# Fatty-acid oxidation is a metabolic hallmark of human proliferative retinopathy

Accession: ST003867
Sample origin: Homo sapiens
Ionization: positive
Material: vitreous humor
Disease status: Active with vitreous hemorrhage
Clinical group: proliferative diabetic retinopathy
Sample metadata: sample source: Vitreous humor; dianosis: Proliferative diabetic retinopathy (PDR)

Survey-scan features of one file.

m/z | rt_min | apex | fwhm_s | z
142.086 | 8.50 | 4.5e5 | 35 | 1
302.196 | 8.52 | 4.9e5 | 4 | 1
266.152 | 8.52 | 1.1e5 | 13 | -
98.961 | 8.52 | 1.0e5 | 8 | -
198.087 | 8.53 | 1.0e6 | 2 | 1
276.119 | 8.53 | 4.4e5 | 5 | 1
185.989 | 8.53 | 3.3e5 | 9 | 1
148.097 | 8.53 | 1.8e5 | 5 | -
147.952 | 8.53 | 1.0e5 | 10 | -
125.972 | 8.54 | 2.9e5 | 9 | -
163.965 | 8.54 | 2.1e5 | 9 | -
127.968 | 8.54 | 1.1e5 | 9 | -
161.038 | 8.55 | 8.0e5 | 7 | 1
111.020 | 8.55 | 6.7e5 | 10 | -
161.970 | 8.55 | 5.8e5 | 9 | -
226.012 | 8.55 | 4.9e5 | 8 | 1
99.512 | 8.55 | 2.1e5 | 9 | -
182.022 | 8.55 | 2.0e5 | 8 | -
144.989 | 8.55 | 1.1e5 | 9 | -
118.086 | 8.55 | 9.0e5 | 5 | 1
142.991 | 8.55 | 7.6e5 | 10 | -
112.018 | 8.55 | 2.2e5 | 10 | -
181.014 | 8.55 | 1.9e5 | 7 | -
198.053 | 8.56 | 1.2e6 | 4 | 1
182.079 | 8.56 | 1.2e6 | 4 | 1
83.060 | 8.56 | 5.6e5 | 15 | -
114.956 | 8.56 | 2.1e5 | 10 | -
115.964 | 8.56 | 1.7e5 | 10 | -
116.972 | 8.56 | 1.5e5 | 9 | -
264.119 | 8.56 | 1.0e5 | 7 | -
185.983 | 8.57 | 1.1e5 | 9 | -
175.054 | 8.58 | 1.1e5 | 4 | -
149.023 | 8.59 | 6.5e5 | 9 | -
128.019 | 8.60 | 1.4e6 | 2 | -
144.982 | 8.62 | 1.2e6 | 16 | -
192.062 | 8.62 | 9.6e5 | 2 | -
165.114 | 8.62 | 1.4e5 | 15 | -
206.140 | 8.62 | 5.6e5 | 9 | 1
257.939 | 8.62 | 3.3e5 | 3 | -
94.545 | 8.63 | 5.0e5 | 2 | -
